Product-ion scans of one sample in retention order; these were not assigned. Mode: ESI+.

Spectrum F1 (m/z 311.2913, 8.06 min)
77.0033|97 113.0922|59 136.0704|84 225.1398|46 270.2805|100 271.2792|51 309.1337|46

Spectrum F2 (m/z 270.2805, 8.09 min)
80.0576|5 84.0821|2 95.0835|5 137.0590|4 149.0986|5 151.1433|3 227.2514|4 268.2613|4 270.2797|100

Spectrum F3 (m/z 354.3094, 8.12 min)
75.0242|19 77.0055|6 89.0433|15 121.0660|8 129.0752|7 131.0911|17 161.1011|8 296.2879|9 313.2927|35 325.8078|10 331.2429|10 331.3039|100 336.3099|8 354.3130|37

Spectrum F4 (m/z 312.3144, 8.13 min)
88.0761|83 95.0836|29 116.0998|30 119.0824|41 122.0895|29 200.1159|35 255.1684|25 275.2724|25 310.3131|100

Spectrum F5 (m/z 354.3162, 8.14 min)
77.0058|7 95.0902|5 97.0323|5 131.0910|6 143.0887|6 195.1630|5 295.2820|5 311.2732|6 313.2926|30 331.3018|100 332.3088|19 333.3025|7 336.3896|6 349.3160|6

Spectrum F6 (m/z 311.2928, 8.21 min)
97.0994|3 109.0988|4 111.1126|3 125.0941|4 133.1034|2 144.0810|3 165.1238|2 170.1467|3 172.2034|3 270.2835|3 272.1996|3 275.2723|3 309.3210|5 311.2954|100

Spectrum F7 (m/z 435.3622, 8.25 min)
83.0819|3 98.9833|100 99.1186|7 114.1343|3 116.9916|10 180.9818|7 197.1272|4 267.1713|5 281.1183|4 311.2961|20 312.2977|11 414.3817|3 417.3584|5 433.2946|6

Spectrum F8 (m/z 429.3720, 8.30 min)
82.0716|13 139.0751|11 163.1131|10 165.0894|48 166.0936|13 219.1388|12 229.1546|9 271.2097|9 305.2196|12 309.2072|9 311.2840|10 411.3663|16 427.3119|29 429.3769|100

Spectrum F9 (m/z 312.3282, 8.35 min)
81.1166|11 102.0869|9 114.0941|7 209.0448|9 270.2800|5 272.2533|8 291.8923|6 295.2715|9 312.3273|100

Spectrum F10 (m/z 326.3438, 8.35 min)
85.1027|12 90.9721|9 110.0329|9 129.0677|8 248.1494|12 253.1091|14 254.2892|7 255.1357|6 284.3042|9 286.2669|7 310.3141|10 324.2867|9 324.3257|9 326.3419|100

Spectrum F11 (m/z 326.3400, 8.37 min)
85.1063|6 130.1258|4 163.0959|5 239.0486|4 265.1408|4 284.3009|5 296.8632|9 324.1573|5 326.3398|100

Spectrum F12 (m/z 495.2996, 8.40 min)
98.9828|25 112.0366|6 133.0823|7 138.0047|8 149.0237|6 267.1740|14 286.2102|11 301.2950|8 391.1751|8 434.3409|12 490.9761|7 492.5949|13 493.3404|16 495.2992|100

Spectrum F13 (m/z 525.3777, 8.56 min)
98.9806|10 99.1165|8 109.1018|6 133.0886|9 169.1979|6 177.0969|8 233.1832|13 304.1888|6 459.8148|9 478.8278|6 489.2899|6 507.2177|8 522.6057|18 525.3762|100

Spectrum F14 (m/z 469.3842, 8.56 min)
95.0836|3 98.9792|3 299.1628|2 355.8919|11 453.8757|2 466.4992|5 466.5369|16 467.2188|2 467.3362|7 467.3731|3 467.4155|4 467.4975|5 467.5294|4 469.3889|100

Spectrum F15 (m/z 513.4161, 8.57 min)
87.0416|3 89.0605|3 95.0889|4 109.0989|4 124.0800|3 133.0835|2 177.1065|2 233.1667|2 235.1812|2 283.1646|4 283.2613|2 511.3609|9 511.4982|3 513.4116|100

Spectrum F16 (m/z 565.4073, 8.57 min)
89.0612|5 117.0876|11 135.1127|6 175.1313|10 177.1160|8 275.1971|6 282.2769|7 310.3203|8 311.2929|10 339.3368|7 525.2394|6 563.3261|12 563.3741|6 565.4040|100

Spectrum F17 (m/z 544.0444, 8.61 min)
123.0525|16 131.0858|13 157.1181|9 186.1328|10 283.2585|11 307.2602|9 346.9890|10 375.2168|18 409.1085|10 486.3440|11 487.3283|32 541.4049|100 542.3654|11 542.4111|20

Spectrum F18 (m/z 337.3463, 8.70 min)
87.0409|9 95.0846|14 97.1017|11 111.1168|6 128.1532|9 142.1268|6 170.1880|8 198.1851|6 212.2378|6 265.1128|8 303.3170|7 321.3130|12 335.2784|8 337.3489|100

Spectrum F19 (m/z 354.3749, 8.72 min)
79.0529|6 111.1170|7 113.0319|6 184.0760|12 254.8718|6 256.2625|5 265.2678|7 284.2325|6 284.2939|23 285.3121|8 311.1821|5 313.1571|6 352.3539|7 354.3748|100

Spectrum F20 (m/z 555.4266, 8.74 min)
99.1120|4 124.0794|4 175.1294|5 244.1686|4 257.1911|7 279.2878|4 282.2831|5 371.0707|4 552.3910|8 552.5214|5 553.3480|5 553.4013|6 553.8455|6 555.4260|100

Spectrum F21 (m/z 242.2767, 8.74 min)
99.1158|100 111.0438|24 214.0091|26

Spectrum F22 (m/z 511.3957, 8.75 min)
81.0676|4 83.0843|4 198.0873|4 249.1492|6 286.1439|5 315.1969|4 386.6718|5 389.7935|4 435.7592|4 470.8077|5 508.5811|6 509.1997|7 509.3697|4 511.4011|100

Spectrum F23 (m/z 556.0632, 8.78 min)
98.9886|12 117.0873|18 124.0863|100 175.1341|17 186.1212|17 220.8951|10 244.1703|20 264.1916|14 274.1990|14 286.2161|10 299.0578|12 365.3056|12 552.8807|10 554.4335|13

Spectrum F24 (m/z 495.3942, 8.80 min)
98.9833|100 99.1163|2 115.0728|3 267.1719|14 268.1867|4 311.2890|3 381.1771|3 435.3592|10 457.1617|3 457.3451|8

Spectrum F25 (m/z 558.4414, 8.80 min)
81.0292|8 87.0454|5 115.0749|7 117.0892|34 123.0893|11 124.0874|100 125.0830|11 126.0657|5 137.0995|5 146.1109|6 186.1227|10 188.9143|4 233.1727|6 291.2173|8

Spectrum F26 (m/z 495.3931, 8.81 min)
98.9830|100 116.9955|3 267.1699|21 268.1751|5 435.3618|15 436.3678|8 437.3833|3 457.3404|8 458.3453|2

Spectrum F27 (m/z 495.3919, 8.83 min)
98.9831|100 100.9868|2 116.9944|6 267.1723|20 268.1793|5 435.3604|20 436.3619|7 437.3661|3 457.3443|12

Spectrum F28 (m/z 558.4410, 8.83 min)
81.0298|6 98.9824|7 117.0877|7 123.0898|14 124.0865|100 125.0733|8 126.0666|16 146.1132|7 157.1003|7 175.1320|15 186.1268|6 233.1772|7 555.4338|6 556.4288|7

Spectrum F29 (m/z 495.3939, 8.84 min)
98.9832|100 116.9955|6 267.1704|29 268.1738|3 435.3560|25 436.3634|9 457.3469|4

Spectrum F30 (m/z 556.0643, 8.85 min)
81.0281|5 115.0762|7 117.0889|19 122.0867|4 123.0895|5 124.0876|100 125.0814|8 175.1320|11 186.1211|6 215.1453|9 233.1716|9 235.1795|5 273.1735|4 429.2862|6

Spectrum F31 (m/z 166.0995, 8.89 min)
83.0603|5 84.0425|11 85.0466|5 110.1043|11 123.0837|8 124.0859|93 125.0689|5 125.0852|11 126.0557|5 149.0929|6 163.0500|10 166.0983|100

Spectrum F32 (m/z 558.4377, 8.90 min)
87.0424|4 98.9806|5 117.0897|8 123.0875|3 124.0866|100 125.0832|12 126.0640|13 175.1357|5 233.1714|2 267.1724|4 387.2410|3 555.4362|2 556.3841|2

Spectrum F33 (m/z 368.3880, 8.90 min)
117.0727|5 130.1237|12 159.8084|12 167.1631|7 175.1477|8 183.1854|14 189.0930|7 264.0934|6 288.1195|8 327.2803|5 330.2030|7 339.1125|7 368.3908|100

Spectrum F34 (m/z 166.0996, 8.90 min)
84.0405|4 84.0828|6 109.0762|6 124.0857|73 125.0896|9 149.0705|4 166.0958|100

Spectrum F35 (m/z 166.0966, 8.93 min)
83.0581|7 84.0450|13 84.0773|3 85.0351|3 109.0381|4 119.0506|4 123.0899|3 124.0850|79 125.0877|8 138.0870|4 148.0901|7 166.0967|100

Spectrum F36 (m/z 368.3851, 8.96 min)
87.0436|7 111.0804|6 145.1300|5 184.1698|7 233.1695|7 263.1697|11 268.1089|6 323.2388|7 324.3257|5 349.3182|6 350.3268|11 366.1422|6 366.3787|12 368.3878|100

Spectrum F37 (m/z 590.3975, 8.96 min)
155.1052|12 179.1092|14 191.1329|14 211.9169|23 233.1689|19 264.2032|12 282.2771|17 293.0918|12 310.3105|19 327.3425|25 331.2077|17 348.2755|15 429.2761|13 590.4010|100

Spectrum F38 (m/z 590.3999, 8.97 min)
98.9823|9 118.0920|8 150.0913|9 175.1320|22 186.1282|8 237.1594|16 309.3236|10 310.3070|18 311.2911|10 327.3387|10 385.1522|10 389.2505|11 552.9321|11 590.3973|100

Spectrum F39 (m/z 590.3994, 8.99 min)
88.0376|13 99.0785|14 113.1359|13 117.0881|37 152.0843|20 175.1310|17 207.1317|13 310.3108|35 311.3177|16 325.2274|15 447.2895|20 588.3923|32 588.4522|15 590.4006|100

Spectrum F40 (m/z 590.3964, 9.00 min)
99.0768|5 117.0906|6 158.1046|5 175.1369|6 191.1293|6 233.1634|5 244.1631|9 302.2232|5 305.8708|5 310.3070|11 587.3217|9 587.4238|5 587.5362|6 590.3991|100

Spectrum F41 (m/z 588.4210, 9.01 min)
117.0896|100 161.1199|36 186.1207|85 215.1478|45 233.1773|97 305.8718|64 367.3610|38 398.9662|42 419.1357|42 558.0133|36 569.5640|34 583.9513|34 585.4476|48 586.4647|34

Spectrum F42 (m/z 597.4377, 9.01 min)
87.0423|11 117.0896|33 163.0928|13 165.1146|13 166.1019|15 167.0947|11 189.1215|12 244.1779|10 311.3091|15 320.2498|10 338.2817|12 594.4517|22 595.0551|12 597.4310|100

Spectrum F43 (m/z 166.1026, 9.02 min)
83.0575|5 84.0453|17 124.0862|100 125.0759|4 126.0540|5

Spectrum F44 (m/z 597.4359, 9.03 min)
115.0834|10 164.1221|10 166.1000|41 233.1750|12 262.8459|13 275.1137|13 310.3085|12 319.2767|10 365.3117|11 539.4176|10 594.4456|11 594.5949|14 595.3998|11 597.4373|100

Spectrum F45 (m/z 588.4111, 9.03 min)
81.0329|73 98.9857|81 117.0896|81 186.1270|92 215.1466|100 244.1695|88 264.2708|100 306.2229|79 409.7717|77 419.2331|71 495.3116|71 582.7563|92 583.3971|83 586.8549|77

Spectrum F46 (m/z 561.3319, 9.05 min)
124.0873|100 125.0888|24 126.0657|39 126.1010|6 158.1544|6 282.2732|11 299.3116|6 309.3382|8 310.3153|18 435.3614|11 457.2747|6 542.4676|6 559.3813|46 561.3288|38

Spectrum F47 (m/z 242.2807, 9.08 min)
85.1007|12 86.0923|2 100.1195|3 107.0842|4 168.1785|3 195.1004|2 199.2300|4 222.9804|3 226.1612|3 242.2839|100

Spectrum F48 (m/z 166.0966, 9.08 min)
84.0438|3 121.0747|4 123.0784|4 124.0539|3 124.0854|100 125.0718|6 164.1177|3 166.0957|75

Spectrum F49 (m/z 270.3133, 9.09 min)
85.1004|4 99.0817|4 113.1317|4 151.0865|5 211.2489|4 226.1386|5 270.3143|100

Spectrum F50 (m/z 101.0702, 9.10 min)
100.0756|63 100.9778|4 100.9924|5 101.0704|100

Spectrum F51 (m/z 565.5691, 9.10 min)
113.0620|4 117.0900|5 132.0965|5 175.1366|7 281.2894|9 282.2795|52 283.2829|14 299.3054|9 309.3244|11 310.3117|58 311.3139|10 327.3333|18 563.3610|6 565.5679|100

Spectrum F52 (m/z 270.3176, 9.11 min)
81.0710|4 85.0992|8 99.1161|4 123.1146|3 210.1137|4 212.2035|5 226.2360|4 231.1317|4 253.2563|3 255.1831|4 270.3151|100

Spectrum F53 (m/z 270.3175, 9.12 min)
85.0992|4 108.0455|3 113.1213|3 138.0551|3 142.0744|3 148.0909|3 155.9975|2 176.1232|4 216.1138|3 226.2146|2 237.0840|3 253.1637|5 270.3138|100

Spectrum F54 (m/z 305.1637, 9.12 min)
91.0525|56 153.0565|61 172.1105|72 185.9635|100 190.8934|72

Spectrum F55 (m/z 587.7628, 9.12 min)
115.0776|74 117.0899|84 153.0660|47 153.0980|38 172.9915|43 177.1391|55 190.9012|49 224.1327|42 447.2950|59 524.5270|42 546.3841|41 585.3959|51 585.4575|100 586.0627|45

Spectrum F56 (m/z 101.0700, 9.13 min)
98.9820|6 101.0696|100

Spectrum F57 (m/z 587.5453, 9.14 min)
87.0456|6 99.0830|7 117.0899|18 125.0887|6 146.1104|8 151.1254|7 156.1434|7 175.1341|44 196.1131|6 199.1375|8 233.1636|8 237.1574|7 583.9767|7 587.5469|100

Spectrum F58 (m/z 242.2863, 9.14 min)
85.1004|16 125.0678|4 169.1026|3 242.2847|100

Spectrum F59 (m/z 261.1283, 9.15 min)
127.1116|100 149.1295|50 216.0959|53 234.9419|68 251.9056|50 259.1669|50

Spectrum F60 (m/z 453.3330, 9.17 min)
98.9835|81 116.9945|18 149.0003|8 187.0354|42 197.1567|8 267.1572|11 267.1772|8 268.1811|8 274.1023|7 285.8158|9 451.2038|8 451.3945|10 451.4547|14 453.3385|100

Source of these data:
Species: Homo sapiens
Acquired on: maXis
Study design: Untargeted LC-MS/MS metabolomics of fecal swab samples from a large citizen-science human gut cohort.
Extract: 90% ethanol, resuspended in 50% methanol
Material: feces
Clinical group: unhealthy (not otherwise specified)
Data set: AmericanGut3K dataset
Repository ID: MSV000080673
